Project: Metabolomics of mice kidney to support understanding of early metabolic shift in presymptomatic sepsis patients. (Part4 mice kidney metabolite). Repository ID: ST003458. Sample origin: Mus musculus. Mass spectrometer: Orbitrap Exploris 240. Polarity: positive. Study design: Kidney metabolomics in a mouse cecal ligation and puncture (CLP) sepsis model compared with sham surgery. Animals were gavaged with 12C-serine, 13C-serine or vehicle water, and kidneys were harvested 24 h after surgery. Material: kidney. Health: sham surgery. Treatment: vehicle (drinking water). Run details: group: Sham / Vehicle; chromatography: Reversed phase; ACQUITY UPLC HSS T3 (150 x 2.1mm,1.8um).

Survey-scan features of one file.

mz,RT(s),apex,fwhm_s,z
365.303,471,2.0e5,10,-
99.044,471,1.9e5,7,-
317.243,472,6.4e5,3,-
237.147,472,5.0e5,7,-
102.091,472,3.2e5,5,-
226.951,472,2.8e5,73,-
137.132,472,2.7e5,3,-
281.174,472,2.2e5,12,-
226.141,472,1.7e5,59,-
211.144,473,1.5e5,3,-
174.992,473,1.6e6,3,-
534.255,473,1.1e6,3,-
350.987,473,7.1e5,3,-
348.990,473,6.6e5,3,-
176.989,473,6.0e5,3,-
254.994,473,6.0e5,3,-
98.984,473,5.3e5,3,-
268.238,473,2.3e5,4,-
683.294,473,2.2e5,57,-
325.199,473,1.8e5,7,-
392.228,474,5.4e5,3,-
244.206,474,3.8e5,3,-
837.196,475,3.4e5,3,-
837.316,475,3.0e5,3,-
253.143,475,2.0e5,5,-
223.117,475,1.7e5,54,-
308.186,475,3.8e5,3,-
197.154,475,3.3e5,16,-
183.174,475,1.8e5,31,-
207.174,475,1.6e5,18,-
266.139,476,9.3e5,3,-
202.180,476,7.3e5,3,-
210.185,476,2.4e5,3,-
248.128,476,2.3e5,3,-
242.212,477,4.3e5,4,-
871.029,477,2.9e5,4,-
264.194,477,2.4e5,3,-
870.744,477,2.0e5,8,-
870.887,477,1.7e5,5,-
181.159,477,1.5e5,6,-
620.292,477,8.4e5,3,-
803.159,477,5.9e5,4,-
803.301,477,5.2e5,3,-
936.683,477,2.3e5,3,3
803.016,478,5.6e5,3,-
936.853,478,3.7e5,5,-
702.764,478,3.3e5,3,-
703.015,478,2.9e5,3,-
803.590,478,2.0e5,4,-
283.190,478,1.4e5,5,-
225.149,478,1.5e6,3,1
396.275,478,3.3e5,4,-
803.447,478,3.0e5,5,-
311.185,478,2.2e5,3,-
802.874,478,2.1e5,5,-
702.640,478,1.5e5,3,2
81.070,479,1.2e6,3,-
139.148,479,1.2e6,3,-
177.127,479,8.2e5,3,-
309.204,479,6.7e5,5,-
179.107,479,5.8e5,3,-
135.080,479,5.6e5,3,-
97.101,479,5.6e5,3,-
277.179,479,3.5e5,4,-
187.148,479,3.4e5,3,-
255.136,479,3.3e5,3,-
205.159,479,2.7e5,5,-
521.992,479,1.7e5,7,-
71.085,479,1.7e5,30,-
248.222,479,1.5e5,3,-
249.185,480,6.5e5,6,-
223.169,480,3.2e5,12,-
340.348,480,3.2e5,19,-
427.317,480,3.2e5,4,-
240.196,480,2.0e5,3,-
301.141,480,1.6e5,56,-
171.138,480,5.3e5,16,-
213.149,480,2.8e5,8,-
153.127,480,1.7e5,12,-
217.068,480,1.6e5,50,-
123.092,480,1.5e5,57,-
225.196,481,1.2e6,3,-
209.154,481,1.1e6,3,-
228.269,481,8.8e5,3,-
285.206,481,2.8e5,6,-
339.215,481,2.6e5,3,-
307.188,481,2.4e5,3,-
213.185,481,1.9e5,19,-
227.127,481,1.8e5,13,-
139.112,481,1.4e5,4,-
295.190,482,4.1e5,3,-
490.265,482,3.8e5,3,-
241.143,482,2.0e5,3,-
376.298,482,7.6e5,23,-
198.185,482,5.7e5,3,-
369.384,482,3.5e5,17,-
287.233,482,1.8e5,3,-
299.062,482,1.5e5,5,-
87.077,483,2.7e5,22,-
288.290,484,9.9e5,7,-
217.122,484,3.6e5,3,-
196.170,484,1.9e5,47,-
446.254,484,9.7e5,3,-
227.201,484,7.3e5,3,-
384.275,484,3.2e5,6,-
281.138,484,3.0e5,3,-
210.185,484,2.6e5,3,-
217.106,484,1.6e5,55,-
249.206,485,1.6e6,4,1
302.269,485,1.5e6,3,1
437.194,485,7.8e5,3,-
119.086,485,6.5e5,3,-
184.170,485,3.8e5,4,-
319.175,485,3.5e5,3,-
460.270,485,2.9e5,3,-
251.173,485,2.3e5,3,-
115.112,485,2.3e5,4,-
453.168,485,2.1e5,3,-
116.107,485,1.6e5,57,-
359.316,486,7.0e5,11,-
616.177,486,6.7e5,3,1
219.138,486,6.1e5,5,-
254.212,486,4.3e5,3,-
341.305,486,4.1e5,11,-
173.153,486,3.6e5,4,-
620.363,486,3.4e5,3,-
271.188,486,2.6e5,6,-
353.266,486,3.4e5,60,-
272.222,486,2.9e5,3,-
397.272,486,2.1e5,12,-
267.157,486,1.5e5,4,-
230.248,487,6.8e5,3,-
214.253,487,5.1e5,3,-
283.188,487,3.0e5,3,-
382.837,487,2.6e5,70,-
331.217,488,3.0e5,3,-
243.195,488,2.1e5,13,-
175.148,488,1.6e5,11,-
189.112,488,7.5e5,3,-
129.055,488,7.2e5,3,-
430.347,488,6.0e5,3,-
706.328,488,5.3e5,3,-
253.180,488,4.6e5,6,-
143.070,488,4.2e5,4,-
377.301,488,3.4e5,10,-
111.044,488,2.6e5,3,-
219.174,488,2.5e5,5,-
226.216,488,1.6e5,3,-
209.154,489,1.7e6,4,1
249.146,489,9.2e5,4,-
177.127,489,4.5e5,4,-
135.117,489,4.3e5,4,-
153.127,489,3.1e5,3,-
253.141,489,2.9e5,4,-
200.237,489,2.8e5,3,-
149.132,489,2.3e5,4,-
115.075,489,1.5e5,26,-
278.209,490,1.3e6,4,1
221.117,490,1.2e6,3,-
290.269,490,1.0e6,3,-
135.080,490,1.0e6,3,-
310.235,490,8.9e5,4,-
277.180,490,8.9e5,3,-
149.096,490,6.0e5,3,-
294.206,490,4.0e5,3,-
201.128,490,3.9e5,3,-
149.060,490,2.6e5,3,-
239.201,490,2.3e5,5,-
182.009,490,2.1e5,3,-
387.193,491,3.6e5,3,-
141.102,491,1.9e5,58,-
347.126,493,1.5e6,4,1
311.128,493,5.2e5,3,-
223.075,493,3.2e5,3,-
363.099,493,2.5e5,5,-
451.353,493,2.4e5,3,-
314.850,494,2.9e5,74,-
356.186,494,2.7e5,5,-
344.243,494,2.5e5,3,-
327.217,494,2.3e5,3,-
358.222,494,2.0e5,3,-
230.248,494,4.1e5,4,-
217.162,494,2.0e5,8,-
177.055,495,7.7e5,3,-
251.127,495,4.8e5,3,-
163.039,495,4.7e5,4,-
203.143,495,4.2e5,3,-
129.127,495,3.4e5,3,-
623.388,496,1.4e6,3,2
239.162,496,1.0e6,5,-
111.117,496,9.3e5,5,-
304.300,496,7.7e5,3,-
263.081,496,5.5e5,4,-
602.378,496,3.9e5,3,-
342.170,496,2.7e5,3,-
167.107,496,2.1e5,60,-
233.060,496,1.4e5,4,-
513.322,496,1.7e6,3,2
535.837,496,1.3e6,3,-
229.143,496,8.0e5,3,-
